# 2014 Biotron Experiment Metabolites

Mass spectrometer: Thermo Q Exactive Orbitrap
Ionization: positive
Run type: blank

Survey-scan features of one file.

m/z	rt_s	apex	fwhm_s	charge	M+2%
98.5128	99	1.5e7	5	1	1
173.0303	99	1.8e6	39	-	-
98.0144	99	5.1e5	37	-	-
99.5130	99	4.7e5	26	-	-
190.9931	99	2.9e5	34	-	-
91.0282	104	2.7e5	24	-	-
81.5211	105	5.9e5	5	-	-
89.5073	106	1.7e6	2	-	-
182.9788	106	3.4e5	16	-	-
183.0121	106	2.5e5	3	-	-
122.5475	106	1.7e6	1	-	-
172.9567	107	2.8e5	43	-	-
182.9853	108	5.3e7	52	-	-
180.9901	108	3.4e6	52	-	-
193.9891	108	5.4e5	52	-	-
89.5073	108	1.3e6	5	-	-
280.9619	108	2.8e5	32	-	-
81.5205	109	3.3e5	2	-	-
90.5266	109	3.5e6	53	-	-
181.9931	111	2.7e5	57	-	-
151.0355	112	3.2e5	52	-	-
183.0123	112	2.6e5	10	-	-
183.9888	112	2.4e6	52	-	-
89.5067	112	5.7e5	2	-	-
81.5212	112	4.2e5	3	-	-
199.9963	113	2.6e5	43	-	-
110.5224	113	6.4e5	4	-	-
81.5213	114	3.2e5	10	-	-
213.0184	114	2.7e5	41	-	-
132.0039	115	3.2e5	40	-	-
98.5128	116	5.1e6	6	-	-
83.0611	116	4.2e6	11	-	-
99.5318	118	2.3e6	40	-	-
158.0032	118	3.3e5	38	-	-
122.5477	123	4.7e5	1	-	-
195.9686	123	3.2e5	36	-	-
141.9779	123	3.1e5	37	-	-
142.9594	129	3.1e5	99	-	-
102.0346	132	2.7e6	1	-	-
111.0397	132	8.3e5	1	-	-
102.5362	132	2.5e5	2	-	-
104.5240	132	2.4e5	2	-	-
93.0160	142	2.4e5	2	-	-
79.0187	143	1.3e6	2	-	-
88.0240	143	1.2e6	2	-	-
102.0346	143	1.1e6	1	-	-
111.0397	143	3.3e5	1	-	-
162.9917	154	2.8e5	24	-	-
102.0345	156	2.7e5	1	-	-
102.0347	166	3.5e5	1	-	-
102.0346	208	3.6e5	2	-	-
